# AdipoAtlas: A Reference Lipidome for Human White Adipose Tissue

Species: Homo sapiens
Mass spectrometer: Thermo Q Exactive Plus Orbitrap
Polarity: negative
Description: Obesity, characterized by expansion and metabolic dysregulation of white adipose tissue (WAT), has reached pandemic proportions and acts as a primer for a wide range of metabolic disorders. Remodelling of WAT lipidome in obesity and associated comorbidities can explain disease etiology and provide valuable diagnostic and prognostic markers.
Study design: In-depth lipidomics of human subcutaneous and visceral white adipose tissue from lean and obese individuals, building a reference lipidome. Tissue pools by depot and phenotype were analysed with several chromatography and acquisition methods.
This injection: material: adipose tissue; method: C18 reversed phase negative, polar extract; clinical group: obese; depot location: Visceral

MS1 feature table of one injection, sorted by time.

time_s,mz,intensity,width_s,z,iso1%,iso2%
30,116.928,7.3e5,2,-,-,-
30,297.827,3.3e5,2,-,-,-
30,196.885,3.1e5,2,-,-,-
30,197.890,2.5e5,3,-,-,-
30,194.924,2.4e5,3,-,-,-
30,115.920,2.3e5,2,-,-,-
30,153.900,1.4e5,2,-,-,-
30,199.887,9.8e4,2,-,-,-
30,343.820,7.5e4,5,-,-,-
30,152.895,7.0e4,3,-,-,-
30,255.233,4.8e4,4,-,-,-
30,154.974,3.8e4,4,-,-,-
31,325.854,1.1e6,2,-,-,-
31,340.854,1.0e6,2,-,-,-
31,552.723,1.0e6,3,1,45,-
31,103.920,9.7e5,4,-,-,-
31,136.910,8.6e5,9,-,-,-
31,481.791,8.3e5,2,-,-,-
31,305.860,8.3e5,2,-,-,-
31,453.786,8.3e5,4,1,9,-
31,163.929,7.8e5,3,-,-,-
31,187.942,7.5e5,3,-,-,-
31,187.929,7.1e5,3,-,-,-
31,264.874,7.0e5,2,-,-,-
31,350.910,6.6e5,2,-,-,-
31,406.793,6.6e5,2,-,-,-
31,628.718,6.5e5,2,1,27,41
31,103.949,6.4e5,2,1,13,-
31,101.952,6.2e5,3,-,-,-
31,700.649,6.2e5,2,1,19,32
31,352.853,6.2e5,4,-,-,-
31,280.869,6.1e5,2,-,-,-
31,321.872,5.7e5,2,-,-,-
31,228.070,5.0e5,3,-,-,-
31,298.835,5.0e5,7,-,-,-
31,148.919,5.0e5,3,-,-,-
31,498.783,4.8e5,4,-,-,-
31,672.654,4.5e5,2,-,-,-
31,218.868,4.4e5,2,-,-,-
31,100.904,4.2e5,3,-,-,-
31,182.896,3.9e5,8,-,-,-
31,348.859,3.8e5,2,-,-,-
31,260.863,3.7e5,2,-,-,-
31,486.784,3.4e5,3,-,-,-
31,324.834,3.4e5,4,-,-,-
31,333.859,3.3e5,2,-,-,-
31,121.029,3.2e5,7,-,-,-
31,138.907,3.1e5,5,-,-,-
31,205.935,2.8e5,2,-,-,-
31,240.911,2.7e5,2,-,-,-
31,339.857,2.7e5,2,1,24,-
31,312.859,2.6e5,2,-,-,-
31,179.936,2.5e5,5,-,-,-
31,407.791,2.4e5,2,-,-,-
31,294.869,2.3e5,2,-,-,-
31,142.896,2.3e5,4,-,-,-
31,226.054,2.2e5,10,-,-,-
31,333.866,2.1e5,2,-,-,-
31,304.869,2.1e5,2,-,-,-
31,340.835,2.1e5,3,-,-,-
31,422.788,2.1e5,2,-,-,-
31,421.797,2.0e5,2,-,-,-
31,626.723,2.0e5,2,-,-,-
31,263.866,2.0e5,3,-,-,-
31,698.653,1.9e5,2,-,-,-
31,472.760,1.9e5,4,-,-,-
31,362.875,1.9e5,3,-,-,-
31,278.853,1.9e5,2,-,-,-
31,104.928,1.9e5,3,-,-,-
31,332.868,1.9e5,2,-,-,-
31,351.853,1.8e5,2,-,-,-
31,451.791,1.8e5,4,1,25,-
31,438.835,1.7e5,2,-,-,-
31,774.649,1.7e5,2,-,-,-
31,232.932,1.7e5,3,-,-,-
31,395.780,1.7e5,4,-,-,-
31,300.832,1.6e5,6,-,-,-
31,558.713,1.6e5,4,-,-,-
31,499.778,1.6e5,2,-,-,-
31,627.722,1.6e5,3,-,-,-
31,670.659,1.5e5,2,-,-,-
31,104.929,1.5e5,2,-,-,-
31,394.793,1.5e5,2,-,-,-
31,161.926,1.5e5,5,-,-,-
31,412.784,1.5e5,3,-,-,-
31,846.579,1.5e5,2,-,-,-
31,550.726,1.4e5,2,-,-,-
31,804.568,1.4e5,2,-,-,-
31,205.988,1.4e5,5,-,-,-
31,918.509,1.4e5,2,-,-,-
31,325.833,1.4e5,8,-,-,-
31,290.873,1.3e5,2,-,-,-
31,776.649,1.3e5,3,-,-,-
31,236.926,1.3e5,6,-,-,-
31,342.851,1.3e5,2,-,-,-
31,344.852,1.3e5,3,-,-,-
31,474.757,1.2e5,2,-,-,-
31,494.789,1.2e5,3,-,-,-
31,349.867,1.2e5,3,-,-,-
31,386.841,1.2e5,4,-,-,-
31,291.872,1.2e5,2,-,-,-
31,150.934,1.1e5,2,-,-,-
31,303.861,1.1e5,3,-,-,-
31,162.933,1.1e5,2,-,-,-
31,279.861,1.1e5,3,-,-,-
31,250.858,1.1e5,3,-,-,-
31,632.715,1.0e5,2,-,-,-
31,205.923,1.0e5,3,-,-,-
31,323.858,1.0e5,3,-,-,-
31,544.690,1.0e5,4,-,-,-
31,479.796,1.0e5,2,-,-,-
31,162.878,1.0e5,2,-,-,-
31,441.786,9.8e4,5,-,-,-
31,551.726,9.4e4,2,-,-,-
31,342.815,9.4e4,7,-,-,-
31,674.654,9.2e4,3,-,-,-
31,150.916,9.1e4,3,-,-,-
31,279.848,9.0e4,3,-,-,-
31,229.937,8.8e4,3,-,-,-
31,118.943,8.8e4,2,-,-,-
31,210.876,8.5e4,3,-,-,-
31,350.857,8.2e4,3,-,-,-
31,324.858,8.2e4,3,-,-,-
31,511.792,8.2e4,4,-,-,-
31,316.858,7.8e4,5,-,-,-
31,153.997,7.8e4,3,-,-,-
31,149.937,7.6e4,3,-,-,-
31,157.931,7.6e4,3,-,-,-
31,178.904,7.6e4,7,-,-,-
31,916.512,7.2e4,2,-,-,-
31,124.004,7.0e4,17,-,-,-
31,296.864,6.9e4,3,-,-,-
31,311.852,6.4e4,7,-,-,-
31,257.913,6.2e4,6,-,-,-
31,571.709,6.0e4,3,-,-,-
31,147.921,5.7e4,4,-,-,-
31,465.786,5.4e4,3,-,-,-
31,111.009,5.4e4,16,-,-,-
31,159.102,4.7e4,7,-,-,-
31,366.905,4.5e4,6,-,-,-
31,611.716,4.5e4,3,-,-,-
31,184.889,4.3e4,3,-,-,-
31,193.926,4.2e4,3,-,-,-
31,156.996,3.7e4,26,-,-,-
31,145.931,7.0e5,4,1,15,-
31,163.941,5.8e5,5,-,-,-
31,100.905,5.1e5,4,-,-,-
31,239.903,4.1e5,5,-,-,-
31,434.757,3.9e5,2,-,-,-
31,436.754,2.8e5,3,-,-,-
31,208.934,2.4e5,3,-,-,-
31,599.716,1.9e5,3,-,-,-
31,586.708,1.8e5,2,-,-,-
31,444.786,1.8e5,2,-,-,-
31,772.578,1.5e5,2,-,-,-
31,252.829,1.4e5,6,-,-,-
31,247.983,1.3e5,5,-,-,-
31,398.759,1.0e5,4,-,-,-
31,778.646,9.9e4,3,-,-,-
31,208.931,9.6e4,5,-,-,-
31,281.248,9.6e4,3,-,-,-
31,221.983,9.4e4,5,-,-,-
31,254.866,9.4e4,3,-,-,-
31,660.709,8.8e4,6,-,-,-
31,525.716,8.6e4,3,-,-,-
31,217.860,7.9e4,2,-,-,-
31,109.029,7.8e4,17,-,-,-
31,209.935,7.4e4,4,-,-,-
31,656.714,7.3e4,3,-,-,-
31,278.902,7.0e4,22,-,-,-
31,224.039,6.8e4,12,-,-,-
31,456.794,6.4e4,2,-,-,-
31,658.638,6.3e4,4,-,-,-
31,224.921,6.1e4,8,-,-,-
31,470.764,5.8e4,3,-,-,-
31,143.952,5.6e4,3,-,-,-
31,163.004,5.5e4,10,-,-,-
31,703.635,5.5e4,4,-,-,-
31,471.763,4.3e4,5,-,-,-
31,157.123,4.2e4,4,-,-,-
31,127.004,3.7e4,19,-,-,-
32,622.706,2.0e5,5,-,-,-
32,118.041,1.3e5,8,-,-,-
32,285.908,1.2e5,4,-,-,-
32,327.829,1.1e5,5,1,25,-
32,817.576,5.3e4,3,-,-,-
32,129.056,1.8e5,12,-,-,-
32,492.771,1.0e5,8,-,-,-
32,157.087,9.9e4,13,-,-,-
32,135.902,8.4e4,12,-,-,-
32,667.704,5.8e4,6,-,-,-
32,621.709,5.3e4,5,-,-,-
33,134.988,1.8e5,18,-,-,-
33,198.803,1.4e5,4,-,-,-
33,123.009,1.4e5,15,-,-,-
33,252.916,1.1e5,8,-,-,-
33,624.706,1.0e5,5,-,-,-
33,612.746,8.0e4,6,-,-,-
33,474.780,7.9e4,6,-,-,-
33,538.746,7.8e4,4,-,-,-
